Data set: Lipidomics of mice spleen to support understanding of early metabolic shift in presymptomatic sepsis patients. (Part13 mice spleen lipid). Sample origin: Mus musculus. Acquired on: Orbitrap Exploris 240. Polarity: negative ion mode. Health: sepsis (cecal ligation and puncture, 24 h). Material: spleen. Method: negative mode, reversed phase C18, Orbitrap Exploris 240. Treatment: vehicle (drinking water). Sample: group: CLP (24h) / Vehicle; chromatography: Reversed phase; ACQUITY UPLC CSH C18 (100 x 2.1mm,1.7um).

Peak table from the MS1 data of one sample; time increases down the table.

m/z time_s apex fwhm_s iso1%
937.181 500 6.2e5 7 91
1085.128 500 3.6e5 9 106
1005.166 500 2.1e5 9 87
882.057 500 1.5e5 10 83
1007.149 502 3.8e5 10 -
899.564 502 2.6e5 8 46
929.132 503 3.3e5 9 84
803.104 503 2.0e5 14 73
992.072 503 2.8e5 8 80
963.123 503 1.7e5 8 88
1008.150 504 3.0e5 11 96
984.042 504 1.6e5 8 63
933.129 505 2.5e5 9 63
727.107 506 2.8e5 10 64
871.569 506 1.7e5 10 51
817.157 507 5.2e5 11 80
804.196 507 1.8e5 29 78
840.575 508 4.4e5 10 53
776.522 508 2.9e5 8 49
255.822 508 2.0e5 42 -
257.819 508 1.8e5 44 -
834.526 508 1.7e5 10 -
803.196 509 2.1e5 22 -
836.542 509 6.7e5 10 49
790.536 509 4.5e5 9 52
762.565 510 2.2e5 27 48
808.510 510 2.0e5 10 49
953.122 511 5.8e5 9 90
1106.983 511 2.2e5 17 -
935.114 511 1.7e5 13 -
936.112 511 1.7e5 7 77
863.162 512 2.5e5 7 73
1116.011 512 2.1e5 9 95
1097.086 513 4.3e5 9 92
1107.980 513 3.3e5 17 69
840.515 513 2.5e5 12 59
1118.009 513 2.5e5 9 67
902.484 514 1.5e5 11 61
205.840 516 3.3e5 47 -
722.513 518 2.1e5 9 48
942.538 521 1.4e5 11 51
1105.982 521 2.6e5 17 -
880.566 521 2.3e5 10 56
1023.090 521 2.0e5 15 82
310.931 521 1.4e5 64 -
567.088 522 1.7e5 11 -
968.086 522 1.5e5 9 79
748.528 523 6.9e5 10 48
744.139 523 5.3e5 13 -
1026.071 523 3.3e5 10 76
1007.145 523 3.1e5 10 85
835.188 523 1.7e5 12 -
947.181 524 5.3e5 11 85
745.138 525 4.3e5 13 47
896.187 525 1.9e5 10 -
833.189 526 2.4e5 12 85
801.126 526 1.7e5 14 70
869.165 527 2.6e5 11 84
207.837 527 3.4e5 48 -
709.552 528 2.2e5 10 -
817.579 529 1.6e5 11 35
778.560 530 4.0e5 11 48
766.537 530 2.6e5 11 -
907.587 531 1.6e5 11 -
816.576 531 3.2e5 11 -
913.581 532 7.3e5 9 56
764.523 532 6.4e5 11 48
221.842 533 4.8e5 49 -
219.845 533 7.2e5 49 -
740.523 533 5.2e5 10 45
906.585 533 3.1e5 11 -
261.892 533 2.0e5 44 -
968.554 533 1.8e5 10 55
494.106 535 2.4e5 18 -
931.130 535 2.1e5 8 62
1249.101 535 2.0e5 10 59
229.921 535 1.9e5 49 -
775.547 535 1.8e5 9 -
929.131 535 1.8e5 10 88
1200.120 535 1.6e5 14 104
492.109 536 2.2e5 20 -
1247.103 536 1.7e5 10 117
803.104 536 3.2e5 7 79
502.138 536 3.1e5 20 28
798.544 536 2.3e5 8 51
1134.132 536 2.2e5 10 61
217.866 536 1.9e5 51 -
1148.124 536 1.8e5 10 100
893.154 537 6.5e5 9 82
1131.133 537 3.5e5 9 94
1199.121 537 1.4e5 11 -
1015.087 538 4.8e5 8 55
995.077 538 4.0e5 10 95
856.601 538 2.9e5 12 -
807.485 538 1.8e5 10 -
852.470 538 1.1e6 10 48
920.457 538 5.8e5 10 43
780.471 538 3.0e5 10 48
884.489 538 2.3e5 10 55
859.489 538 2.1e5 9 34
